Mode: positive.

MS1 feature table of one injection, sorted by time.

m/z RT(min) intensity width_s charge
293.075 1.77 5.6e3 4 -
250.080 1.79 3.2e3 5 -
920.274 1.79 4.2e3 3 2
254.997 1.80 3.5e3 2 -
271.920 1.81 2.8e3 3 -
200.996 1.82 2.7e3 96 -
257.979 1.82 1.3e4 54 -
417.204 1.83 2.6e3 3 2
236.992 1.85 2.8e3 4 -
357.081 1.85 2.6e3 2 -
271.916 1.85 2.8e3 3 -
231.907 1.86 3.6e3 4 -
282.907 1.86 2.6e3 2 1
167.012 1.87 1.0e4 23 -
136.061 1.88 6.3e3 9 -
252.110 1.88 2.6e3 3 -
239.969 1.88 5.4e3 6 -
270.508 1.88 4.2e3 4 -
124.086 1.88 3.1e3 6 -
247.167 1.89 4.3e3 3 -
263.071 1.90 1.4e4 4 1
270.504 1.90 3.8e3 5 3
254.161 1.90 3.8e3 2 -
405.255 1.90 2.5e3 3 2
434.211 1.90 8.4e3 2 2
456.193 1.90 3.6e3 2 2
431.709 1.90 2.5e3 3 2
118.065 1.91 1.1e4 2 -
149.061 1.91 1.1e4 2 1
267.029 1.91 8.9e3 2 -
369.114 1.91 7.0e3 2 1
302.000 1.91 4.9e3 2 -
102.046 1.91 4.8e3 2 -
91.054 1.91 4.7e3 2 -
119.073 1.91 3.9e3 2 -
272.021 1.91 3.9e3 2 -
302.463 1.91 3.6e3 2 3
453.187 1.91 3.2e3 2 2
245.061 1.91 3.2e3 3 -
445.200 1.91 2.8e3 2 2
453.066 1.91 2.7e3 2 -
95.049 1.91 1.4e4 3 1
333.993 1.91 9.9e3 3 1
234.059 1.91 3.6e3 3 -
352.003 1.91 3.4e3 3 1
93.070 1.91 3.0e3 2 -
281.113 1.92 3.5e3 2 -
461.728 1.93 6.5e3 2 -
461.478 1.93 6.0e3 2 2
316.685 1.93 4.4e3 2 2
231.907 1.93 3.6e3 3 -
320.096 1.93 3.3e3 2 -
385.341 1.93 3.1e3 3 1
425.545 1.93 3.1e3 2 3
258.133 1.93 3.1e3 5 -
614.968 1.93 2.5e3 2 3
367.151 1.94 1.4e4 2 1
258.130 1.94 2.7e3 5 -
257.975 1.94 1.1e4 3 -
417.620 1.94 2.9e3 2 -
417.819 1.95 2.5e3 3 -
216.197 1.96 7.7e3 2 -
347.865 1.96 3.4e3 2 3
282.907 1.96 2.7e3 6 -
325.167 1.96 4.6e3 2 3
341.862 1.96 3.1e3 2 3
355.938 1.97 2.5e3 2 -
272.933 1.97 5.4e3 18 -
403.717 1.97 4.7e3 2 -
404.195 1.98 1.4e4 2 2
348.846 1.98 7.2e3 2 3
423.167 1.98 5.0e3 2 2
282.446 1.98 3.3e3 2 -
305.087 1.98 3.0e3 2 -
522.764 1.98 2.8e3 2 2
497.269 1.98 3.9e3 2 -
350.210 1.98 3.3e3 2 2
377.141 1.98 2.7e3 2 -
218.974 1.98 2.6e3 10 -
236.989 1.99 2.9e3 4 -
362.449 2.00 3.4e3 2 -
362.699 2.00 2.7e3 3 -
305.687 2.01 5.1e3 2 -
271.916 2.01 3.2e3 4 -
118.123 2.01 6.4e3 23 -
364.874 2.01 3.5e3 2 3
88.954 2.02 1.8e4 1 -
280.099 2.02 7.1e3 2 -
350.836 2.02 5.9e3 3 -
231.908 2.02 5.8e3 20 -
77.039 2.02 5.6e3 2 -
100.112 2.02 4.8e3 1 -
368.846 2.02 4.8e3 2 -
101.950 2.02 3.4e3 23 -
185.022 2.02 1.3e4 105 -
239.969 2.02 6.5e3 7 -
182.985 2.02 3.1e3 116 -
302.676 2.03 4.8e3 2 -
272.676 2.04 6.8e3 2 2
332.193 2.04 4.1e3 2 -
430.232 2.04 3.5e3 2 -
406.667 2.04 2.7e3 2 2
315.677 2.04 1.2e4 2 2
348.104 2.04 8.2e3 2 1
427.226 2.04 8.0e3 2 2
274.968 2.04 3.9e3 2 -
236.986 2.04 3.2e3 2 -
334.651 2.04 3.0e3 2 2
353.197 2.05 2.7e3 2 -
272.933 2.06 6.3e3 4 -
274.965 2.06 4.1e3 2 -
390.214 2.06 3.0e3 2 -
411.194 2.06 3.4e3 2 2
501.194 2.07 1.1e4 2 2
479.212 2.07 1.1e4 2 2
540.675 2.07 5.3e3 2 2
532.690 2.07 4.7e3 2 2
468.222 2.07 3.0e3 2 2
543.682 2.07 2.7e3 2 -
255.003 2.07 2.6e3 3 -
295.128 2.07 5.9e3 2 1
498.186 2.07 3.3e3 2 2
241.995 2.07 2.5e3 3 -
139.018 2.08 1.2e4 146 -
547.226 2.08 3.9e3 2 2
370.212 2.08 3.2e3 2 2
290.167 2.08 2.6e3 2 -
434.237 2.08 4.3e3 2 2
279.092 2.09 6.2e3 65 -
282.907 2.09 2.9e3 11 -
218.974 2.09 2.7e3 3 -
425.249 2.09 4.2e3 2 1
497.210 2.09 4.1e3 2 2
126.993 2.09 3.0e3 3 -
486.218 2.09 2.7e3 2 2
277.018 2.09 2.5e3 2 -
403.717 2.10 1.6e4 2 2
422.690 2.10 4.6e3 2 2
521.286 2.10 7.3e3 2 2
302.196 2.10 6.0e3 2 -
510.253 2.10 3.7e3 2 2
331.136 2.10 3.4e3 2 -
383.025 2.10 2.8e3 2 -
540.262 2.10 2.6e3 2 -
347.862 2.11 1.5e4 2 3
364.684 2.11 4.9e3 2 2
360.510 2.11 3.5e3 2 3
271.920 2.11 3.5e3 3 -
554.256 2.11 3.4e3 2 -
495.256 2.11 2.8e3 2 -
283.651 2.11 1.1e4 2 2
302.626 2.11 4.7e3 2 -
566.293 2.11 4.1e3 2 -
195.121 2.11 2.7e3 2 -
375.205 2.12 4.9e3 2 2
375.458 2.12 4.1e3 2 -
499.939 2.12 2.5e3 2 3
220.023 2.13 6.4e3 30 -
274.965 2.13 4.2e3 83 -
129.980 2.13 2.6e3 3 -
453.556 2.14 4.6e3 2 3
271.916 2.14 3.3e3 4 -
397.219 2.15 1.1e4 2 3
595.323 2.15 3.6e3 2 2
740.370 2.15 2.7e3 2 2
409.867 2.15 2.7e3 3 -
592.700 2.15 9.9e3 2 -
592.899 2.15 7.9e3 3 -
494.086 2.15 7.2e3 2 3
592.501 2.15 6.7e3 2 -
493.919 2.15 5.6e3 2 3
740.621 2.15 4.0e3 2 2
258.133 2.15 2.8e3 9 -
315.192 2.15 2.7e3 2 3
273.098 2.15 2.6e3 2 -
409.146 2.16 1.1e4 2 2
423.144 2.16 8.4e3 2 2
779.334 2.16 6.4e3 2 1
202.014 2.16 6.2e3 134 -
347.850 2.16 4.9e3 2 3
593.100 2.16 4.5e3 3 -
521.270 2.16 3.9e3 2 2
247.128 2.16 3.4e3 2 -
390.171 2.16 3.0e3 2 2
593.298 2.16 2.9e3 3 -
506.861 2.17 1.0e4 2 -
422.052 2.17 7.2e3 2 3
350.224 2.17 3.8e3 2 2
506.262 2.18 1.8e4 2 1
632.573 2.18 1.4e4 2 2
422.218 2.18 1.0e4 2 3
633.322 2.18 7.4e3 2 -
642.309 2.18 5.1e3 2 -
507.063 2.18 4.1e3 3 -
642.059 2.18 3.8e3 2 2
514.050 2.18 3.2e3 2 -
843.091 2.18 2.8e3 2 3
514.249 2.18 2.5e3 2 -
528.241 2.18 3.7e3 2 -
305.519 2.18 3.3e3 2 3
